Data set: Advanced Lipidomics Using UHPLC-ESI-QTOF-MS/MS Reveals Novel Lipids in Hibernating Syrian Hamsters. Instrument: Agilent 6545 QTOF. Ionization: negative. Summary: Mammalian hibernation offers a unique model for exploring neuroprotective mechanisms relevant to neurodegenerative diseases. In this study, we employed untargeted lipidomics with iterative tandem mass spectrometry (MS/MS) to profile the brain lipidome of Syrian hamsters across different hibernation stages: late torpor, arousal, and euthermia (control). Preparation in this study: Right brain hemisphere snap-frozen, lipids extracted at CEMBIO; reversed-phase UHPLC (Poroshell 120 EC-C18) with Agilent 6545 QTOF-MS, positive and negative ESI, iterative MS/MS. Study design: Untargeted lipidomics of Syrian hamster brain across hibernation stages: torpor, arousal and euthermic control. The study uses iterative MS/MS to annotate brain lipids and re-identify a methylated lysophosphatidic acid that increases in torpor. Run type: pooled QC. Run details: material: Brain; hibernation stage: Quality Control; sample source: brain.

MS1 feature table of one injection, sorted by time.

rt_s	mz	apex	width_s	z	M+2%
16	469.007	8.8e2	12	-	-
17	102.974	7.5e2	3	-	-
19	169.972	8.7e2	14	-	-
26	469.006	8.1e2	2	-	-
36	469.028	9.5e2	10	-	-
36	169.983	9.1e2	18	-	-
40	281.248	2.2e3	17	1	-
41	403.008	5.5e3	2	-	-
41	347.047	5.0e3	2	-	-
41	651.138	4.2e3	2	-	-
41	673.119	2.9e3	2	-	-
41	695.101	2.3e3	2	-	-
41	629.155	5.5e3	2	-	-
41	613.139	4.1e3	2	1	-
41	226.035	3.4e3	4	-	-
41	302.099	2.3e3	3	-	-
41	367.027	1.9e3	3	-	-
41	629.275	1.8e3	3	-	-
41	615.259	1.6e3	2	-	-
41	241.084	1.4e3	3	-	-
41	606.073	1.4e3	2	-	-
41	411.053	1.4e3	3	-	-
41	284.088	1.4e3	3	-	-
41	643.289	1.3e3	2	-	-
41	581.274	1.2e3	3	-	-
41	530.093	1.2e3	2	-	-
41	609.305	1.2e3	2	-	-
41	595.290	1.2e3	2	-	-
41	565.047	1.1e3	2	-	-
41	445.020	1.1e3	2	-	-
42	290.978	3.9e3	2	-	-
42	144.067	2.6e3	4	-	-
42	186.041	2.2e3	4	-	-
42	382.100	2.0e3	3	-	-
42	423.033	1.6e3	2	-	-
42	396.053	1.4e3	3	-	-
42	100.077	1.1e3	3	-	-
42	511.105	1.0e3	2	-	-
42	324.033	1.0e3	3	-	-
42	391.032	9.9e2	2	-	-
